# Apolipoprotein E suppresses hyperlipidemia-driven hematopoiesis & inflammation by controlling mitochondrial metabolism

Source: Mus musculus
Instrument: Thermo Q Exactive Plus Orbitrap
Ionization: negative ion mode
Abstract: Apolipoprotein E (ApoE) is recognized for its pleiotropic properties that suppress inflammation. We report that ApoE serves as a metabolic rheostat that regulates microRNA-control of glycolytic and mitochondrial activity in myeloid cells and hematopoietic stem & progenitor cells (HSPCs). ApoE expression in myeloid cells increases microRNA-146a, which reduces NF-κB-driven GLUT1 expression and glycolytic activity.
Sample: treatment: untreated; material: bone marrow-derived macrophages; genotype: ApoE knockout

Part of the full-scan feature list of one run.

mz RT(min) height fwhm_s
269.104 3.93 1.4e5 20
208.935 3.96 8.0e5 7
210.932 3.96 3.2e5 10
189.077 3.96 3.1e5 14
335.172 3.96 2.2e5 7
167.932 3.99 6.6e5 5
135.971 3.99 1.7e5 5
425.124 3.99 1.5e5 5
370.109 3.99 1.3e5 7
128.942 3.99 1.3e5 5
223.020 3.99 1.3e5 7
357.156 4.02 5.1e5 8
132.868 4.02 4.0e5 42
119.947 4.02 2.7e5 8
167.837 4.02 2.4e5 5
234.976 4.02 2.3e5 129
190.860 4.02 2.2e5 7
134.865 4.02 2.0e5 42
132.947 4.02 1.9e5 14
112.986 4.02 1.7e5 8
332.136 4.02 1.6e5 7
191.056 4.02 9.4e4 10
180.038 4.02 5.9e4 7
197.808 4.05 4.0e5 10
316.141 4.05 2.6e5 12
114.936 4.05 2.1e5 52
135.921 4.05 1.4e5 9
116.935 4.05 1.3e5 14
306.120 4.05 1.3e5 15
158.912 4.05 1.2e5 9
157.006 4.05 9.9e4 24
236.971 4.05 9.8e4 14
238.994 4.05 8.5e4 7
145.051 4.07 2.9e5 27
217.878 4.10 3.8e5 12
151.040 4.10 4.4e4 9
206.975 4.13 2.0e5 29
127.897 4.13 1.4e5 55
121.039 4.13 1.2e5 12
129.039 4.13 1.2e5 41
180.042 4.13 8.3e4 10
158.995 4.13 8.0e4 12
181.072 4.13 7.1e4 10
120.032 4.13 5.5e4 20
243.910 4.16 3.6e5 43
212.955 4.16 3.5e5 29
210.266 4.16 3.2e5 15
62.001 4.16 2.4e5 7
244.296 4.16 1.6e5 10
244.002 4.16 1.4e5 29
550.771 4.16 1.3e5 20
534.798 4.16 1.2e5 48
210.062 4.16 1.2e5 8
219.875 4.16 1.2e5 15
243.501 4.16 1.1e5 15
117.075 4.16 1.1e5 24
163.956 4.16 8.8e4 22
356.104 4.16 6.7e4 19
119.025 4.16 5.3e4 17
209.939 4.19 9.6e5 27
209.963 4.19 3.7e5 31
219.977 4.19 3.0e5 24
245.882 4.19 1.9e5 34
149.995 4.19 1.8e5 129
248.973 4.19 1.7e5 84
209.983 4.19 1.6e5 12
60.976 4.19 1.5e5 39
204.000 4.19 1.4e5 31
222.874 4.19 9.5e4 34
635.753 4.19 7.8e4 41
61.475 4.19 7.2e4 27
120.017 4.19 7.1e4 32
66.018 4.19 7.1e4 46
451.820 4.19 6.6e4 29
249.892 4.21 1.0e6 31
213.951 4.21 3.5e5 32
209.935 4.21 3.3e5 20
209.865 4.21 3.1e5 13
209.838 4.21 2.4e5 14
231.944 4.21 1.8e5 46
209.914 4.21 1.7e5 13
61.982 4.21 1.6e5 10
130.992 4.21 1.3e5 34
247.918 4.21 1.3e5 43
209.971 4.21 1.1e5 19
156.994 4.21 7.6e4 17
243.855 4.21 7.0e4 17
225.796 4.21 5.6e4 17
143.992 4.24 9.9e5 51
201.077 4.24 9.7e5 26
159.966 4.24 5.7e5 51
243.886 4.24 5.1e5 34
243.889 4.24 4.8e5 26
243.912 4.24 4.7e5 38
247.899 4.24 4.7e5 31
396.088 4.24 3.3e5 31
61.975 4.24 3.0e5 8
61.970 4.24 2.3e5 22
209.631 4.24 2.3e5 19
61.937 4.24 2.3e5 12
245.884 4.24 1.6e5 29
114.020 4.24 1.5e5 17
263.892 4.24 1.4e5 46
243.883 4.24 1.4e5 36
61.888 4.24 1.4e5 10
243.798 4.24 1.4e5 43
222.952 4.24 1.3e5 34
210.582 4.24 9.0e4 12
180.088 4.24 8.3e4 19
349.038 4.24 7.0e4 20
245.911 4.24 6.1e4 20
298.060 4.24 6.0e4 22
209.941 4.27 8.0e5 29
209.957 4.27 6.8e5 38
62.001 4.27 4.0e5 10
210.031 4.27 3.1e5 22
212.944 4.27 1.9e5 31
133.052 4.27 1.8e5 105
124.040 4.27 1.7e5 183
156.005 4.27 1.7e5 31
244.037 4.27 9.0e4 26
61.978 4.27 6.8e4 33
171.885 4.27 6.6e4 24
142.041 4.27 6.1e4 34
156.067 4.27 5.7e4 53
209.936 4.30 3.1e5 12
209.869 4.30 2.8e5 24
125.900 4.30 2.6e5 37
348.870 4.30 2.4e5 45
62.089 4.30 2.0e5 26
210.059 4.30 1.9e5 19
241.899 4.30 1.4e5 24
210.578 4.30 1.4e5 29
465.795 4.30 9.7e4 10
105.019 4.30 8.0e4 48
297.279 4.30 6.7e4 24
62.024 4.30 5.9e4 29
619.779 4.30 5.7e4 34
61.226 4.30 5.1e4 36
148.970 4.33 1.9e5 41
302.055 4.33 1.9e5 127
318.120 4.33 7.5e4 21
397.091 4.33 6.9e4 31
237.951 4.33 6.5e4 27
240.902 4.35 9.0e5 32
115.921 4.35 4.2e5 38
61.887 4.35 2.3e5 34
209.321 4.35 1.7e5 19
61.994 4.35 1.7e5 8
210.960 4.35 9.9e4 17
201.900 4.35 8.7e4 19
137.036 4.35 6.3e4 21
162.914 4.38 7.5e5 38
61.990 4.38 7.5e5 24
199.902 4.38 5.5e5 22
248.894 4.38 4.7e5 31
62.985 4.38 4.4e5 36
242.920 4.38 4.3e5 15
159.919 4.38 3.7e5 38
250.892 4.38 2.4e5 31
209.966 4.38 2.3e5 19
364.844 4.38 1.9e5 45
159.887 4.38 1.5e5 26
105.046 4.38 1.4e5 144
209.841 4.38 1.0e5 15
251.890 4.38 9.5e4 19
102.056 4.38 7.7e4 57
239.033 4.38 6.4e4 12
139.051 4.38 6.3e4 26
160.908 4.38 5.8e4 34
144.111 4.38 4.0e4 19
200.910 4.41 1.5e5 20
152.911 4.41 1.3e5 17
209.916 4.41 1.1e5 19
186.906 4.41 9.9e4 19
147.963 4.41 9.8e4 46
253.218 4.41 8.5e4 41
244.918 4.41 8.3e4 15
200.024 4.41 7.7e4 20
136.049 4.41 7.5e4 26
297.170 4.41 6.6e4 7
304.104 4.41 5.8e4 34
120.057 4.41 5.7e4 17
207.066 4.44 2.2e5 22
250.057 4.44 2.2e5 40
62.089 4.44 2.1e5 22
61.994 4.44 1.8e5 10
61.888 4.44 1.5e5 10
235.954 4.44 1.1e5 20
518.824 4.44 9.9e4 32
106.918 4.44 9.9e4 20
61.020 4.44 4.4e4 10
102.064 4.44 3.7e4 9
163.912 4.47 2.3e5 34
417.873 4.47 9.7e4 46
241.217 4.47 8.0e4 22
244.296 4.47 6.8e4 7
157.976 4.47 4.8e4 14
225.999 4.50 9.3e5 10
181.014 4.50 4.2e5 12
61.976 4.50 2.4e5 7
164.938 4.50 2.4e5 41
114.921 4.50 4.6e4 21
61.975 4.53 3.5e5 31
61.991 4.53 2.5e5 24
158.910 4.53 2.3e5 7
61.991 4.53 1.9e5 16
332.896 4.53 1.4e5 46
112.923 4.53 1.3e5 125
212.835 4.53 6.6e4 17
125.036 4.53 6.3e4 71
138.020 4.53 5.5e4 31
446.191 4.53 5.2e4 7
91.030 4.56 2.2e5 7
223.025 4.56 9.7e4 9
135.921 4.56 7.5e4 24
62.090 4.56 7.2e4 24
328.071 4.56 5.3e4 35
61.953 4.56 4.1e4 12
61.975 4.58 2.4e5 7
61.971 4.58 2.3e5 27
163.918 4.58 1.1e5 38
269.212 4.58 5.1e4 31
433.847 4.61 1.9e5 48
244.001 4.61 8.0e4 14
552.770 4.61 3.9e4 12
127.015 4.61 3.5e4 38
449.821 4.64 2.1e5 48
114.936 4.64 2.0e5 31
175.061 4.64 1.9e5 24
61.993 4.64 8.5e4 24
61.995 4.64 6.5e4 14
221.067 4.64 5.3e4 60
162.944 4.64 5.1e4 21
275.114 4.64 3.7e4 16
219.007 4.67 2.3e5 12
62.006 4.67 1.8e5 17
165.019 4.67 1.7e5 77
221.004 4.67 1.1e5 7
223.872 4.67 9.0e4 16
160.062 4.67 5.6e4 12
139.113 4.67 4.5e4 31
316.922 4.67 3.9e4 7
300.076 4.67 3.6e4 17
147.947 4.67 3.4e4 26
126.020 4.70 6.2e4 7
225.796 4.70 6.1e4 31
303.145 4.70 4.8e4 12
91.030 4.73 2.8e5 14
125.900 4.73 2.3e5 28
158.911 4.73 1.2e5 9
134.889 4.73 1.0e5 21
169.878 4.73 4.4e4 40
331.176 4.73 3.6e4 10
168.103 4.73 3.3e4 17
135.020 4.76 2.7e5 100
306.023 4.76 2.0e5 54
136.899 4.76 1.2e5 21
219.875 4.76 1.0e5 21
157.976 4.76 6.1e4 23
305.082 4.76 4.9e4 19
315.254 4.76 3.6e4 24
134.890 4.79 1.3e5 24
221.875 4.79 1.1e5 45
223.798 4.79 1.0e5 60
134.900 4.79 9.8e4 22
155.035 4.79 7.2e4 38
313.931 4.79 4.4e4 26
137.892 4.82 5.4e5 28
170.046 4.82 3.9e4 21
353.883 4.82 3.4e4 7
132.900 4.84 8.8e5 28
138.890 4.84 1.4e5 35
196.853 4.84 6.4e4 10
226.011 4.87 3.7e5 19
190.860 4.87 9.9e4 12
194.856 4.87 6.1e4 10
155.866 4.87 5.6e4 17
192.856 4.87 5.2e4 16
298.060 4.87 5.1e4 47
191.056 4.87 4.4e4 48
304.026 4.90 5.2e5 57
304.079 4.90 3.3e5 38
216.881 4.90 1.7e5 12
153.869 4.90 9.6e4 19
218.877 4.90 9.5e4 12
137.918 4.90 6.7e4 33
60.020 4.90 5.3e4 10
135.945 4.90 5.1e4 74
118.030 4.90 4.6e4 43
134.853 4.90 4.0e4 17
167.878 4.90 3.9e4 24
299.150 4.90 3.8e4 19
134.865 4.93 2.5e5 31
135.921 4.93 1.8e5 28
119.031 4.93 7.8e4 45
354.087 4.93 7.6e4 74
109.041 4.93 6.4e4 81
160.908 4.93 6.2e4 107
120.057 4.93 4.6e4 52
134.902 4.93 4.5e4 19
173.107 4.93 3.3e4 19
169.834 4.96 2.5e5 24
167.837 4.96 2.1e5 24
235.954 4.96 1.6e5 35
121.944 4.96 1.4e5 31
268.049 4.96 1.4e5 76
171.832 4.96 1.2e5 22
251.052 4.96 1.0e5 31
179.072 4.96 1.0e5 21
141.011 4.96 8.6e4 23
141.022 4.96 8.3e4 45
200.093 4.96 7.2e4 29
158.871 4.96 4.3e4 17
120.032 4.99 4.4e4 77
287.223 5.02 4.6e4 31
211.098 5.05 4.2e5 76
119.947 5.05 3.3e5 34
193.051 5.05 1.7e5 45
214.117 5.05 4.4e4 31
278.001 5.05 3.8e4 22
167.038 5.05 3.5e4 19
71.014 5.07 4.7e5 28
91.030 5.07 2.6e5 93
269.140 5.07 1.2e5 41
127.113 5.07 7.8e4 50
236.953 5.07 7.3e4 91
171.095 5.07 5.5e4 21
60.020 5.07 5.4e4 7
154.995 5.07 3.9e4 50
120.020 5.07 3.8e4 19
184.982 5.07 3.8e4 12
132.067 5.07 3.5e4 14
157.971 5.07 3.5e4 14
125.900 5.10 2.0e5 21
108.902 5.10 1.1e5 53
116.007 5.10 8.3e4 26
209.118 5.10 6.2e4 43
269.249 5.10 3.4e4 38
132.868 5.13 4.1e5 31
416.023 5.13 2.5e5 122
126.905 5.13 2.4e5 67
136.863 5.13 1.2e5 29
110.899 5.13 7.3e4 65
122.000 5.13 5.5e4 88
205.051 5.13 4.0e4 14
156.986 5.13 3.9e4 14
192.049 5.16 5.4e5 24
303.049 5.16 4.7e5 112
242.176 5.16 2.5e5 28
194.906 5.16 1.7e5 50
257.176 5.16 1.6e5 47
117.929 5.16 1.2e5 52
253.106 5.16 1.1e5 36
289.102 5.16 7.9e4 24
194.013 5.16 7.2e4 51
205.087 5.16 6.2e4 72
268.094 5.16 5.2e4 40
133.992 5.16 4.9e4 31
225.150 5.16 4.9e4 50
292.148 5.16 4.2e4 33
343.140 5.16 4.2e4 36
167.108 5.16 3.9e4 41
224.033 5.19 7.2e4 33
188.057 5.19 6.8e4 45
191.108 5.19 5.7e4 83
195.103 5.19 4.7e4 36
369.069 5.19 4.2e4 12
241.051 5.19 4.1e4 15
255.064 5.19 3.8e4 24
323.117 5.19 3.5e4 26
115.040 5.22 5.3e5 47
277.060 5.22 2.7e5 31
125.900 5.22 1.5e5 10
119.031 5.22 7.5e4 53
231.063 5.22 7.0e4 10
136.049 5.22 5.4e4 50
154.088 5.22 4.6e4 24
243.046 5.22 4.2e4 19
105.960 5.22 3.4e4 19
72.993 5.25 8.0e5 53
100.004 5.25 7.6e5 53
204.043 5.25 2.9e5 14
106.041 5.25 1.2e5 34
150.056 5.25 1.2e5 15
285.077 5.25 1.1e5 15
200.101 5.25 9.6e4 46
279.057 5.25 9.1e4 33
206.040 5.25 8.4e4 15
273.207 5.25 6.7e4 47
267.079 5.25 5.9e4 69
309.138 5.25 5.7e4 29
119.039 5.25 5.5e4 83
113.025 5.25 4.6e4 38
285.171 5.25 4.1e4 22
171.109 5.25 4.1e4 22
265.060 5.25 3.7e4 24
271.041 5.25 3.6e4 24
319.008 5.28 3.8e4 12
141.191 5.30 5.0e4 17
